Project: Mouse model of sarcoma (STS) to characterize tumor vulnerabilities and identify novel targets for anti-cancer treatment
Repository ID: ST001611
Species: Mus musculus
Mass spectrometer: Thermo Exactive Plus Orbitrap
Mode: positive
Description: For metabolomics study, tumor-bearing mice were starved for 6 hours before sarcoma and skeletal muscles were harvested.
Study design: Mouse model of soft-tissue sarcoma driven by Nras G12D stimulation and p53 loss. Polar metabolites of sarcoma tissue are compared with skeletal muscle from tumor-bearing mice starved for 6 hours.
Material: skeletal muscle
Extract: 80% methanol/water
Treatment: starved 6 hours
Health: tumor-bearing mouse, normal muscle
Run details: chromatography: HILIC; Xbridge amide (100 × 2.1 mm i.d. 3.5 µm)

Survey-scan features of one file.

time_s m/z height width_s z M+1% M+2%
435 254.030 5.6e4 7 - - -
435 397.021 5.3e4 8 - - -
435 97.343 4.9e4 7 - - -
436 147.044 4.0e5 8 - - -
436 130.022 2.5e5 9 - - -
436 830.630 1.8e5 6 - - -
436 108.996 1.6e5 8 - - -
436 393.078 1.2e5 7 - - -
436 109.011 1.1e5 7 - - -
438 119.049 4.6e5 8 - - -
438 307.096 3.6e5 7 - - -
438 91.054 2.7e5 8 - - -
438 557.126 2.2e5 8 - - -
438 130.017 1.9e5 9 - - -
438 645.055 1.7e5 7 - - -
438 95.049 1.5e5 6 - - -
438 762.083 1.2e5 10 - - -
438 520.041 1.1e5 10 - - -
438 96.995 1.1e5 7 - - -
438 770.070 1.0e5 7 - - -
439 387.537 3.4e5 9 - - -
439 148.097 2.9e5 7 - - -
439 396.023 2.5e5 6 - - -
439 575.557 2.1e5 8 - - -
439 332.518 1.8e5 10 - - -
439 400.018 1.5e5 11 - - -
439 743.159 1.5e5 6 - - -
439 389.033 1.3e5 7 - - -
439 825.591 1.2e5 8 - - -
439 832.579 1.1e5 6 - - -
439 893.136 1.1e5 7 - - -
439 748.126 1.0e5 5 - - -
439 368.116 9.6e4 7 - - -
439 262.021 9.5e4 10 - - -
439 747.128 6.9e4 5 - - -
440 241.204 2.8e5 7 2 44 -
440 618.146 1.9e5 6 - - -
440 119.016 7.9e4 5 - - -
441 247.058 3.3e5 7 - - -
441 342.239 2.5e5 6 - - -
